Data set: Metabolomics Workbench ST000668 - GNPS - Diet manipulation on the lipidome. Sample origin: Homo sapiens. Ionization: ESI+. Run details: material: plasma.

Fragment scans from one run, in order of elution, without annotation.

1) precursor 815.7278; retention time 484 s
{"mass_to_charge": [184.0735, 185.0764, 813.6790], "int": [100, 11, 40]}

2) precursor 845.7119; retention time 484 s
{"mass_to_charge": [184.0732, 787.6628, 813.6743, 815.6870, 824.6475, 835.6609, 845.7183], "int": [32, 46, 10, 100, 78, 10, 9]}

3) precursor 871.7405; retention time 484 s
{"mass_to_charge": [184.0729, 787.6008, 787.6636, 813.6785, 815.6852, 824.6462, 845.6351, 845.7121, 871.7291], "int": [33, 5, 40, 100, 40, 31, 5, 7, 13]}

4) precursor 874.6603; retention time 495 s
{"mass_to_charge": [184.0741, 419.3515, 475.4137, 548.5030, 589.5279, 762.5965, 816.6458, 816.6972, 820.6607, 874.6640], "int": [17, 4, 5, 4, 9, 4, 6, 2, 37, 100]}

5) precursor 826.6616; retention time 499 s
{"mass_to_charge": [184.0734, 801.6815, 826.6649], "int": [48, 100, 77]}

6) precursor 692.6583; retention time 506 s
{"mass_to_charge": [313.2726, 341.3036, 550.6244, 579.5312, 614.5698, 692.6594], "int": [35, 33, 51, 100, 16, 8]}

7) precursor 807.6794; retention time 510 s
{"mass_to_charge": [184.0728, 264.2678, 612.6066, 630.6154, 637.6278, 648.6280, 655.6381, 748.5602, 807.6818], "int": [14, 19, 11, 100, 6, 19, 25, 4, 31]}

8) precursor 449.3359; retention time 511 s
{"mass_to_charge": [59.0631, 149.0228, 165.0945, 167.0308, 391.2858, 429.3701, 436.3328, 436.3579, 449.3370], "int": [100, 26, 8, 9, 8, 13, 4, 8, 10]}

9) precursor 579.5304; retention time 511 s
{"mass_to_charge": [149.0229, 167.0325, 363.1745, 391.2791, 429.3705, 436.3358, 449.3359, 449.3659, 478.3996, 579.5235], "int": [48, 28, 27, 11, 63, 100, 100, 14, 80, 36]}

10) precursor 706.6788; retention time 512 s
{"mass_to_charge": [59.0631, 339.2898, 605.5486, 640.5820, 645.5419, 645.5942, 663.4527, 670.6061, 680.6604, 706.6771], "int": [19, 9, 33, 7, 17, 19, 10, 100, 27, 35]}

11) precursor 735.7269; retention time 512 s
{"mass_to_charge": [339.2867, 551.3260, 605.5455, 645.5414, 645.5967, 663.4530, 670.6014, 680.6617, 706.6805, 735.7266], "int": [8, 6, 37, 20, 19, 8, 100, 35, 62, 9]}

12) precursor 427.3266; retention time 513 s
{"mass_to_charge": [149.0231, 167.0336, 209.0835, 279.1584, 391.2826], "int": [100, 11, 4, 6, 12]}

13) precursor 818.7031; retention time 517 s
{"mass_to_charge": [184.0728, 185.0759, 186.0771, 550.6256, 760.5794, 818.7053], "int": [18, 6, 4, 28, 4, 100]}

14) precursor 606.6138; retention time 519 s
{"mass_to_charge": [266.2822, 301.1432, 340.3528, 413.2640, 588.6072, 606.6115], "int": [18, 10, 10, 100, 19, 99]}

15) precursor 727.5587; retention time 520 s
{"mass_to_charge": [262.2521, 264.2676, 604.6002, 606.6164, 612.6030, 630.6144, 648.6253, 727.5579], "int": [29, 16, 14, 5, 11, 100, 29, 21]}

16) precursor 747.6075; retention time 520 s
{"mass_to_charge": [262.2517, 264.2674, 359.2151, 604.5981, 612.5995, 630.6143, 648.6240, 727.5583, 727.6364, 747.6068], "int": [16, 11, 7, 12, 12, 100, 27, 65, 16, 11]}

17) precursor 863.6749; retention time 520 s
{"mass_to_charge": [262.2520, 604.6029, 612.6058, 630.6140, 648.6277, 727.5566, 727.6355, 747.6018, 804.6166, 863.6828], "int": [13, 20, 11, 100, 32, 79, 18, 24, 8, 94]}

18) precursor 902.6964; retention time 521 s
{"mass_to_charge": [184.0724, 575.5004, 603.4593, 629.4745, 630.6129, 631.4902, 727.5570, 815.6937, 863.6840, 902.6968], "int": [11, 4, 3, 3, 8, 3, 6, 3, 16, 100]}

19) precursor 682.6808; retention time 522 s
{"mass_to_charge": [264.2682, 265.2714, 284.2939, 588.6037, 606.6159, 619.6194, 624.6261, 637.6312, 682.6791], "int": [6, 4, 6, 5, 86, 23, 100, 10, 15]}

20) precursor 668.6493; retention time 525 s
{"mass_to_charge": [149.0228, 167.0326, 209.0798, 279.1592, 300.2906, 391.2821, 436.3408, 633.5740, 650.6449, 668.6475], "int": [48, 12, 5, 8, 5, 50, 51, 9, 34, 100]}

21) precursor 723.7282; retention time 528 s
{"mass_to_charge": [333.2022, 369.3509, 370.3543, 579.5352, 618.6177, 658.6044, 663.5665, 698.6056, 701.5454, 723.7286], "int": [12, 95, 34, 5, 9, 9, 7, 18, 100, 8]}

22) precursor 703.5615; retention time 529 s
{"mass_to_charge": [149.0223, 167.0327, 184.0716, 191.0692, 209.0803, 279.1588, 335.2190, 391.2809, 413.2631, 703.5582], "int": [13, 3, 4, 2, 2, 4, 4, 7, 19, 100]}

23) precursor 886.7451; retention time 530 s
{"mass_to_charge": [184.0726, 573.4857, 597.4829, 703.5563, 726.6329, 727.5574, 739.6290, 784.5784, 851.7088, 886.7404], "int": [10, 7, 11, 27, 12, 16, 40, 58, 100, 59]}

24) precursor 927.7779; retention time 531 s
{"mass_to_charge": [59.0624, 573.4847, 597.4833, 703.5575, 727.5590, 739.6272, 784.5782, 851.7067, 886.7377, 927.7668], "int": [7, 7, 9, 9, 7, 14, 22, 100, 55, 82]}

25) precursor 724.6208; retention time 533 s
{"mass_to_charge": [135.1174, 147.1156, 161.1327, 293.2094, 311.2258, 369.3522, 370.3542, 679.5760, 679.6769, 724.6163], "int": [4, 6, 4, 18, 9, 91, 17, 9, 4, 100]}

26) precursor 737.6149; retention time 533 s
{"mass_to_charge": [59.0621, 88.1127, 293.2109, 369.3515, 370.3544, 632.6277, 724.5317, 724.6218, 724.7319, 737.6158], "int": [31, 11, 8, 49, 8, 5, 6, 75, 5, 100]}

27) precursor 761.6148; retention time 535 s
{"mass_to_charge": [184.0728, 341.3040, 607.5612, 642.5994, 647.4563, 647.5562, 660.6219, 758.5649], "int": [42, 6, 33, 4, 10, 31, 9, 100]}

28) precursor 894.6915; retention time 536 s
{"mass_to_charge": [184.0721, 607.5629, 647.5540, 758.5631, 761.5818, 854.6937, 867.6960, 884.7229, 891.6994, 894.7008], "int": [7, 7, 6, 23, 14, 39, 6, 15, 100, 51]}

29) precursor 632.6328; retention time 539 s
{"mass_to_charge": [264.2666, 268.2973, 282.2795, 329.2184, 515.4089, 590.6229, 602.6161, 608.6293, 614.6124, 632.6275], "int": [49, 14, 7, 6, 12, 8, 6, 25, 7, 100]}

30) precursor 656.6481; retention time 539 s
{"mass_to_charge": [252.2684, 264.2675, 268.2969, 282.2802, 515.4092, 590.6211, 608.6306, 614.6206, 632.6302, 656.6456], "int": [5, 65, 10, 9, 11, 9, 27, 9, 100, 29]}

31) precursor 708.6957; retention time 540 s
{"mass_to_charge": [59.0627, 264.2667, 580.5340, 632.6285, 650.6427, 656.6461, 672.6232, 708.6924], "int": [10, 9, 6, 25, 4, 6, 100, 34]}

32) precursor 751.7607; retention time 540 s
{"mass_to_charge": [264.2678, 580.5355, 632.6302, 650.6410, 656.6400, 672.6231, 708.6130, 708.6953, 751.7606], "int": [6, 10, 24, 6, 5, 100, 5, 41, 5]}

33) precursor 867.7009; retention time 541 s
{"mass_to_charge": [184.0728, 632.6292, 672.6241, 708.6920, 786.5952, 829.7083, 867.7018], "int": [31, 4, 15, 8, 69, 100, 89]}

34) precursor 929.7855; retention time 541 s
{"mass_to_charge": [549.4836, 575.4993, 613.4794, 786.5914, 829.7089, 867.7003, 875.7075, 893.7130, 910.7256, 929.7830], "int": [22, 14, 6, 23, 39, 73, 30, 7, 100, 80]}

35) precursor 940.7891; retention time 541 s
{"mass_to_charge": [549.4863, 575.5024, 786.5930, 829.7085, 867.6972, 875.7050, 893.7219, 910.7168, 929.7824, 940.7837], "int": [13, 11, 19, 28, 60, 24, 9, 85, 100, 47]}

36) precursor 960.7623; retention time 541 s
{"mass_to_charge": [599.5002, 829.7090, 867.7001, 875.7032, 905.7443, 910.7168, 925.7269, 929.7844, 940.7081, 940.7823], "int": [17, 33, 71, 27, 18, 100, 31, 91, 24, 79]}

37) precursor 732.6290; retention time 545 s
{"mass_to_charge": [369.3489, 647.4551, 721.6187, 732.6229], "int": [5, 100, 14, 12]}

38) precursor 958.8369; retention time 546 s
{"mass_to_charge": [88.1130, 575.5007, 599.4986, 601.5137, 893.7133, 900.6818, 901.7214, 923.7600, 936.7481, 945.7438], "int": [9, 50, 6, 5, 58, 12, 49, 8, 100, 71]}

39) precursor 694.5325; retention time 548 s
{"mass_to_charge": [369.3508, 579.5319, 634.6478, 645.5562, 646.6464, 652.6570, 680.6196, 686.5521, 686.6400, 694.5363], "int": [31, 29, 12, 11, 26, 15, 17, 37, 100, 7]}

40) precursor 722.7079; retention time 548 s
{"mass_to_charge": [59.0631, 369.3513, 579.5314, 646.6459, 652.6569, 664.6562, 680.6130, 686.5522, 686.6372, 722.7098], "int": [18, 37, 53, 21, 13, 10, 22, 58, 100, 31]}

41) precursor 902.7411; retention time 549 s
{"mass_to_charge": [184.0732, 579.5314, 686.5520, 686.6390, 722.7108, 812.6129, 815.6987, 867.7307], "int": [17, 4, 6, 10, 5, 100, 6, 7]}

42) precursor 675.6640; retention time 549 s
{"mass_to_charge": [360.3520, 369.3488, 640.6260, 675.6550], "int": [22, 10, 100, 18]}

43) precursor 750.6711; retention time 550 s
{"mass_to_charge": [88.1126, 369.3499, 640.6241, 675.6630, 685.5501, 695.5770, 709.3809, 730.6108, 747.6339, 750.6626], "int": [9, 92, 49, 9, 33, 15, 7, 21, 100, 12]}

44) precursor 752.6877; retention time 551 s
{"mass_to_charge": [88.1128, 369.3488, 640.6253, 685.5497, 695.5716, 730.6099, 747.6349, 750.5515, 750.6722, 752.6873], "int": [33, 76, 50, 34, 15, 21, 100, 28, 10, 62]}

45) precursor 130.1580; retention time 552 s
{"mass_to_charge": [56.0542, 57.0737, 58.0685, 88.1129, 130.1594], "int": [4, 4, 3, 10, 100]}

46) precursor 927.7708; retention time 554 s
{"mass_to_charge": [575.4971, 587.4644, 589.4792, 613.4788, 711.5604, 776.6870, 843.7300, 869.7175, 886.7429, 927.7679], "int": [41, 24, 31, 32, 26, 33, 24, 100, 93, 81]}

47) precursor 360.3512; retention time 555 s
{"mass_to_charge": [55.0551, 57.0718, 61.0592, 71.0878, 81.0720, 123.1134, 137.1329, 163.0733, 347.2487, 360.3520], "int": [5, 22, 6, 8, 6, 7, 5, 41, 8, 100]}

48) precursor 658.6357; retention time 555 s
{"mass_to_charge": [279.2304, 360.3513, 367.3348, 369.3502, 383.3294, 640.6264, 647.4599, 647.5729], "int": [5, 33, 28, 12, 12, 100, 14, 48]}

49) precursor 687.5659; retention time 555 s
{"mass_to_charge": [319.2249, 360.3509, 367.3365, 369.3492, 383.3292, 640.6261, 647.4571, 647.5742, 687.5665], "int": [4, 28, 12, 5, 5, 100, 7, 27, 86]}

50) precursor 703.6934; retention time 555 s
{"mass_to_charge": [319.2243, 360.3516, 367.3334, 369.3500, 640.6255, 647.5726, 687.5660, 703.6942], "int": [5, 9, 6, 4, 54, 16, 83, 100]}

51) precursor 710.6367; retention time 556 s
{"mass_to_charge": [360.3496, 367.3346, 369.3512, 640.6243, 647.5737, 687.5651, 703.5676, 703.6939, 710.6400], "int": [6, 6, 19, 37, 11, 68, 12, 100, 38]}

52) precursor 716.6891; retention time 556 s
{"mass_to_charge": [59.0629, 360.3503, 369.3494, 640.6268, 647.5682, 687.5629, 703.5636, 703.6910, 710.6350, 716.6884], "int": [59, 5, 28, 41, 12, 62, 13, 100, 60, 63]}

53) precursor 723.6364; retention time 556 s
{"mass_to_charge": [59.0630, 369.3520, 640.6280, 647.5731, 687.5655, 703.5710, 703.6940, 710.6360, 716.6880, 723.6366], "int": [33, 30, 33, 13, 63, 15, 100, 56, 81, 54]}

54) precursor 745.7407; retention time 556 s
{"mass_to_charge": [88.1123, 369.3492, 640.6204, 687.5662, 703.5734, 703.6908, 710.6372, 716.6863, 723.6373, 745.7386], "int": [35, 25, 35, 55, 15, 100, 58, 78, 88, 17]}

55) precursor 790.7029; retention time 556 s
{"mass_to_charge": [184.0742, 369.3497, 640.6238, 687.5657, 703.5720, 703.6932, 710.6338, 716.6917, 723.6345, 745.7439], "int": [14, 23, 29, 48, 15, 100, 52, 66, 58, 21]}

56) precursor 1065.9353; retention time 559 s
{"mass_to_charge": [391.2824, 575.4996, 613.4784, 615.4936, 640.6248, 675.6613, 877.7202, 895.7317, 912.7563, 1065.9349], "int": [88, 19, 29, 19, 48, 17, 59, 55, 100, 17]}

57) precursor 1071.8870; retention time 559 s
{"mass_to_charge": [391.2824, 413.2639, 414.2663, 640.6237, 680.6154, 681.6198, 877.7244, 895.7331, 912.7570, 1071.8947], "int": [100, 40, 27, 85, 25, 34, 35, 38, 58, 50]}

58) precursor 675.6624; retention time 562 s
{"mass_to_charge": [360.3511, 640.6245, 642.2784, 658.6368, 675.6625], "int": [54, 100, 8, 5, 20]}

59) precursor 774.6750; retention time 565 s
{"mass_to_charge": [88.1132, 184.0722, 369.3502, 673.5803, 716.6062, 716.6904, 723.4939, 723.6355, 756.7212, 774.6682], "int": [23, 5, 29, 15, 7, 16, 4, 100, 5, 92]}

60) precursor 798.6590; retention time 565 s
{"mass_to_charge": [369.3522, 391.2819, 501.3938, 525.3924, 575.5016, 673.5897, 716.6868, 723.6351, 774.6680, 798.6576], "int": [18, 33, 11, 11, 41, 14, 13, 73, 86, 100]}

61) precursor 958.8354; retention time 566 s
{"mass_to_charge": [577.5172, 879.7411, 884.7645, 895.7322, 914.7770, 919.7318, 958.8298], "int": [10, 21, 5, 8, 19, 100, 46]}

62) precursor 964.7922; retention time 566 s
{"mass_to_charge": [603.5334, 647.5008, 879.7391, 895.7277, 914.7743, 919.7314, 929.7557, 958.7348, 958.8278, 964.7914], "int": [42, 19, 21, 10, 19, 100, 39, 13, 79, 82]}

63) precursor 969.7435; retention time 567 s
{"mass_to_charge": [603.5312, 647.5021, 879.7395, 914.7796, 919.7295, 929.7559, 958.7486, 958.8268, 964.7881, 969.7480], "int": [67, 18, 16, 16, 81, 63, 15, 56, 100, 98]}

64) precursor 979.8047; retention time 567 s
{"mass_to_charge": [603.5334, 647.4951, 879.7396, 919.7277, 929.7579, 958.7389, 958.8257, 964.7847, 969.7452, 979.8022], "int": [21, 6, 6, 33, 21, 5, 22, 44, 100, 28]}

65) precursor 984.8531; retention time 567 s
{"mass_to_charge": [88.1129, 603.5317, 919.7300, 929.7567, 958.8260, 964.7837, 969.7435, 969.8130, 979.7982, 984.8408], "int": [6, 23, 29, 24, 22, 46, 100, 32, 57, 67]}

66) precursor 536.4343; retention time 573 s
{"mass_to_charge": [69.0723, 146.1536, 171.1187, 307.1076, 363.1748, 419.2267, 444.3783, 478.3869, 492.4016, 536.4368], "int": [8, 6, 10, 7, 15, 9, 23, 100, 25, 47]}

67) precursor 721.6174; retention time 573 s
{"mass_to_charge": [59.0626, 277.2148, 295.2262, 369.3502, 478.3856, 492.4039, 536.4325, 663.4468, 663.5645, 721.6225], "int": [22, 14, 31, 100, 28, 6, 15, 7, 35, 76]}

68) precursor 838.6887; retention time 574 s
{"mass_to_charge": [721.6187, 812.6078, 819.6417, 838.6842], "int": [8, 29, 100, 50]}

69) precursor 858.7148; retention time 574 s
{"mass_to_charge": [493.4242, 547.4702, 549.4868, 565.4790, 575.5006, 812.6097, 819.6440, 838.6808, 841.6873, 858.7177], "int": [5, 17, 18, 6, 6, 12, 65, 100, 7, 76]}

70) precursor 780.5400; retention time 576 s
{"mass_to_charge": [369.3511, 439.3762, 465.3908, 493.4210, 521.4526, 523.4714, 549.4846, 577.5217, 738.6552, 780.5485], "int": [78, 37, 41, 18, 22, 15, 17, 22, 100, 76]}

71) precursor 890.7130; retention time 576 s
{"mass_to_charge": [545.4534, 565.4797, 571.4700, 577.5168, 591.4963, 595.4689, 603.5324, 617.5118, 864.7540, 873.7491], "int": [12, 21, 11, 46, 100, 6, 25, 41, 52, 23]}

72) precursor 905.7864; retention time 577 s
{"mass_to_charge": [545.4546, 571.4692, 577.5143, 591.4950, 603.5315, 617.5102, 873.7441, 890.7666, 905.7782], "int": [6, 6, 16, 47, 14, 20, 9, 100, 59]}

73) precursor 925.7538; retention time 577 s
{"mass_to_charge": [577.5189, 591.4947, 603.5293, 617.5107, 873.7565, 890.7507, 905.6587, 905.7103, 905.7760, 925.7619], "int": [9, 22, 11, 11, 7, 92, 8, 25, 88, 100]}

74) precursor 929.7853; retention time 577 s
{"mass_to_charge": [591.4929, 603.5298, 617.5117, 890.7136, 890.7749, 905.7665, 925.7594, 929.7805], "int": [8, 4, 4, 23, 23, 57, 100, 27]}

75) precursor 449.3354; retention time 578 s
{"mass_to_charge": [59.0624, 149.0220, 167.0357, 301.1385, 383.3271, 391.2826, 413.2637, 436.3401, 449.3365], "int": [68, 28, 6, 7, 37, 9, 100, 12, 8]}

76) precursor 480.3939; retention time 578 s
{"mass_to_charge": [88.1132, 89.1187, 149.0217, 167.0327, 301.1347, 383.3286, 391.2773, 413.2634, 436.3359, 449.3285], "int": [26, 11, 14, 6, 8, 40, 7, 100, 15, 7]}

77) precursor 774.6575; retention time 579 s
{"mass_to_charge": [413.2635, 465.3908, 491.4056, 493.4227, 501.3912, 549.4868, 551.5017, 764.6722, 769.6251, 774.6547], "int": [22, 16, 19, 17, 26, 19, 44, 100, 95, 82]}

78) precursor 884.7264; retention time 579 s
{"mass_to_charge": [523.4688, 573.4822, 575.4990, 764.6742, 769.6268, 774.6547, 834.5964, 834.7150, 845.6594, 884.7314], "int": [9, 11, 22, 9, 9, 12, 8, 11, 100, 49]}

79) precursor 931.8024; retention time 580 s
{"mass_to_charge": [573.4843, 575.5004, 845.6534, 884.7289, 895.7245, 931.7996], "int": [5, 9, 28, 22, 100, 39]}

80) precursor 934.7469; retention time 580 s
{"mass_to_charge": [573.4864, 575.4997, 623.4998, 845.6584, 867.6976, 884.7303, 895.7209, 917.7141, 931.8016, 934.7469], "int": [4, 8, 10, 24, 4, 19, 100, 4, 49, 57]}

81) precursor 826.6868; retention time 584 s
{"mass_to_charge": [184.0717, 369.3497, 527.4053, 536.4377, 603.5278, 682.6146, 784.5761, 826.6815], "int": [30, 14, 11, 11, 23, 5, 100, 50]}

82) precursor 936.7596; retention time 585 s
{"mass_to_charge": [571.4696, 601.5173, 625.5151, 871.6697, 897.6852, 916.7316, 919.7283, 921.6932, 936.7623], "int": [4, 4, 26, 6, 20, 43, 7, 100, 62]}

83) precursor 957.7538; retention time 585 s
{"mass_to_charge": [601.5135, 615.4936, 623.4998, 625.5131, 871.6724, 897.6896, 916.7327, 919.7300, 921.6893, 936.7609], "int": [8, 5, 7, 67, 6, 21, 40, 15, 100, 100]}

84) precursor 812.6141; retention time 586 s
{"mass_to_charge": [184.0718, 279.0948, 479.4044, 481.4182, 507.4385, 522.5234, 743.6169, 778.6847, 778.7635, 812.6057], "int": [36, 13, 15, 14, 10, 10, 25, 93, 21, 100]}

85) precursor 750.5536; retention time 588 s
{"mass_to_charge": [88.1133, 407.2580, 579.5323, 694.5508, 694.6091, 750.5523], "int": [14, 12, 100, 30, 12, 24]}

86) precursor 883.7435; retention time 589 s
{"mass_to_charge": [59.0630, 184.0730, 571.4683, 573.4858, 597.4858, 599.4998, 851.7058, 868.7341, 880.7228, 883.7423], "int": [17, 5, 35, 34, 35, 8, 17, 46, 58, 100]}

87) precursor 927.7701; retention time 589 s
{"mass_to_charge": [575.4999, 577.5155, 613.4782, 869.7192, 886.7439, 927.7703], "int": [86, 58, 4, 21, 100, 60]}

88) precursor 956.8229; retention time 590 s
{"mass_to_charge": [597.4826, 621.4830, 623.4985, 907.7687, 925.7173, 942.7490, 956.8152], "int": [11, 9, 9, 4, 5, 100, 22]}

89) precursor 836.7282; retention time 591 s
{"mass_to_charge": [493.4223, 521.4527, 547.4691, 549.4861, 575.4977, 792.6997, 804.6985, 807.5674, 807.7114, 836.7399], "int": [25, 57, 44, 35, 27, 100, 74, 27, 26, 82]}

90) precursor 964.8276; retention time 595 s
{"mass_to_charge": [88.1136, 603.5325, 627.5303, 909.7617, 923.7018, 935.7114, 938.7937, 952.7289, 952.8193, 964.8226], "int": [19, 4, 4, 3, 62, 3, 37, 16, 31, 100]}

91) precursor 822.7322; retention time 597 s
{"mass_to_charge": [519.4361, 521.4536, 523.4626, 545.4533, 547.4689, 573.4842, 575.4995, 601.5156, 818.7147, 822.7310], "int": [41, 100, 12, 29, 75, 60, 32, 31, 18, 99]}

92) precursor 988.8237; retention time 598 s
{"mass_to_charge": [88.1132, 521.4520, 523.4591, 524.4620, 547.4681, 549.4734, 822.6548, 822.7302, 823.6746, 988.8182], "int": [7, 7, 7, 6, 6, 5, 12, 73, 9, 100]}

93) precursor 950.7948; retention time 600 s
{"mass_to_charge": [88.1134, 545.4510, 547.4692, 549.4843, 571.4688, 573.4844, 575.4994, 599.5000, 601.5146, 827.7070], "int": [11, 19, 100, 23, 12, 66, 7, 58, 9, 9]}

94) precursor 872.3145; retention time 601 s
{"mass_to_charge": [571.4683, 573.4828, 574.4879, 575.4927, 576.5037, 599.4982, 600.5035, 601.5075, 854.7264, 855.7296], "int": [13, 100, 82, 66, 15, 65, 56, 37, 15, 33]}

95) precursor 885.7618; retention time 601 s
{"mass_to_charge": [573.4808, 574.4868, 575.4921, 599.4949, 600.5026, 601.5046, 855.7228, 871.7493, 872.7550, 885.7571], "int": [36, 76, 63, 21, 49, 42, 26, 20, 87, 100]}

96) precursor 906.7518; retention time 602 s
{"mass_to_charge": [561.4829, 575.4968, 577.5149, 601.5132, 871.7299, 885.6677, 885.7590, 888.7606, 906.7460], "int": [13, 7, 100, 4, 17, 8, 11, 71, 70]}

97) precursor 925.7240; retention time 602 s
{"mass_to_charge": [601.5146, 603.5313, 615.4943, 897.7484, 914.7865, 925.7194], "int": [1, 19, 1, 3, 17, 100]}

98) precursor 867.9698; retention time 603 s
{"mass_to_charge": [507.4363, 509.4539, 521.4522, 533.4512, 535.4680, 547.4700, 549.4839, 561.4821, 806.5623, 806.7151], "int": [14, 21, 12, 11, 17, 22, 14, 22, 21, 100]}

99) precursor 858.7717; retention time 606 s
{"mass_to_charge": [559.4687, 561.4844, 563.4998, 573.4847, 575.4990, 587.5001, 599.5001, 601.5147, 832.7331, 841.7223], "int": [15, 100, 10, 24, 7, 23, 47, 9, 18, 26]}

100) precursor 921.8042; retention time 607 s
{"mass_to_charge": [575.4991, 576.5018, 599.4987, 600.5022, 622.4865, 623.4995, 624.5029, 647.4988, 648.5027, 904.7410], "int": [72, 100, 9, 9, 7, 11, 25, 11, 29, 35]}
